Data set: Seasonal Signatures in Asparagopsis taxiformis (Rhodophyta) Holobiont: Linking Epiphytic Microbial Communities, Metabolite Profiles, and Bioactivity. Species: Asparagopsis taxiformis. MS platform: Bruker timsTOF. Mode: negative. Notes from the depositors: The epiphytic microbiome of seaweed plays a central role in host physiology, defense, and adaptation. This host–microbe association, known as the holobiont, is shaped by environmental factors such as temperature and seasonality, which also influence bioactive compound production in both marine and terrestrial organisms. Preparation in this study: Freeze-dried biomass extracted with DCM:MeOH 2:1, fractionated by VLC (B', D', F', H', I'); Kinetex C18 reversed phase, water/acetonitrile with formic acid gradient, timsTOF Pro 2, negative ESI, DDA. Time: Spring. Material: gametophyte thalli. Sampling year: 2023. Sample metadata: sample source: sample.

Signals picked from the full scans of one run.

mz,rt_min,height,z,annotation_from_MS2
693.471,9.89,1.0e4,1,
757.656,9.89,6.5e3,-,
332.297,9.89,4.0e3,-,
283.264,9.92,1.5e6,1,
613.560,9.92,3.5e4,1,
793.513,9.95,4.2e5,1,
383.353,9.98,1.4e4,1,
819.529,10.01,1.6e4,1,
859.536,10.01,6.3e3,-,
656.493,10.01,6.2e3,-,
769.501,10.01,4.0e3,-,
719.486,10.04,2.1e4,1,
309.280,10.04,2.0e4,-,
927.605,10.04,3.2e3,1,
589.451,10.07,7.3e3,1,
949.610,10.07,4.3e3,1,
881.359,10.07,4.3e3,-,
405.286,10.14,8.0e3,-,
745.501,10.14,6.5e3,1,
832.323,10.14,4.2e3,1,
441.263,10.17,6.1e3,1,
720.294,10.20,5.6e3,-,
328.286,10.20,4.5e3,-,
367.358,10.20,3.3e3,-,
561.449,10.23,3.5e3,-,
465.307,10.23,3.2e3,1,
311.296,10.26,1.5e4,-,
451.293,10.26,1.2e4,1,
670.509,10.26,1.2e4,-,
389.309,10.29,2.4e5,1,
889.464,10.29,6.7e3,1,
887.465,10.29,4.1e3,1,
851.488,10.33,1.0e4,1,
407.353,10.33,8.4e3,-,
216.833,10.33,6.3e3,-,
899.493,10.33,5.0e3,-,
897.493,10.33,4.3e3,1,
913.507,10.33,3.6e3,1,
375.294,10.36,9.6e4,1,
700.324,10.39,5.3e4,1,
821.545,10.39,2.7e4,1,
459.327,10.39,1.1e4,1,
688.315,10.39,5.3e3,-,
927.604,10.39,4.5e3,1,
351.203,10.39,4.2e3,-,
395.389,10.39,4.0e3,-,
182.989,10.39,4.0e3,-,
913.587,10.39,3.5e3,1,
621.438,10.42,6.2e3,-,
616.462,10.42,5.3e3,-,
365.265,10.42,4.6e3,1,
905.440,10.42,4.1e3,-,
847.561,10.42,3.7e3,-,
297.280,10.45,2.6e4,1,
931.456,10.45,7.5e3,1,
297.048,10.48,5.0e3,-,
519.391,10.51,3.2e5,1,C28H55O8-
449.294,10.51,5.7e4,1,
663.488,10.51,7.4e3,-,
645.477,10.51,6.9e3,-,
911.509,10.51,3.5e3,1,
329.288,10.55,1.1e5,1,
668.318,10.55,1.2e4,1,
759.526,10.55,1.1e4,1,
745.509,10.55,8.1e3,1,
682.334,10.55,6.8e3,1,
735.482,10.55,3.8e3,1,
214.835,10.58,3.6e3,-,
218.831,10.58,3.6e3,-,
419.152,10.60,3.4e3,-,
831.675,10.63,8.2e3,1,
621.475,10.63,6.6e3,-,
607.458,10.63,6.4e3,1,
579.358,10.66,2.5e4,1,
326.270,10.66,1.5e4,1,
547.422,10.66,8.4e3,-,
659.492,10.66,4.5e3,-,
328.286,10.66,4.0e3,-,
734.309,10.66,4.0e3,-,
282.281,10.66,3.8e3,-,
365.285,10.66,3.7e3,-,
403.325,10.66,3.5e3,-,
126.905,10.69,1.6e5,-,
618.484,10.69,5.0e4,-,
112.986,10.69,2.3e4,-,
721.502,10.69,2.0e4,1,
690.580,10.69,1.2e4,-,
769.547,10.69,1.0e4,1,
909.390,10.69,7.3e3,1,
459.327,10.69,4.8e3,-,
747.517,10.73,4.1e4,1,PG 34:1; C40H77O10P [M-H]-
935.407,10.73,1.3e4,1,
409.311,10.73,3.9e3,-,
732.295,10.73,3.3e3,-,
773.533,10.76,4.0e4,1,
654.302,10.76,3.7e4,1,
162.982,10.76,1.2e4,-,
785.542,10.76,8.6e3,1,
771.526,10.76,5.7e3,1,
534.303,10.76,3.9e3,-,
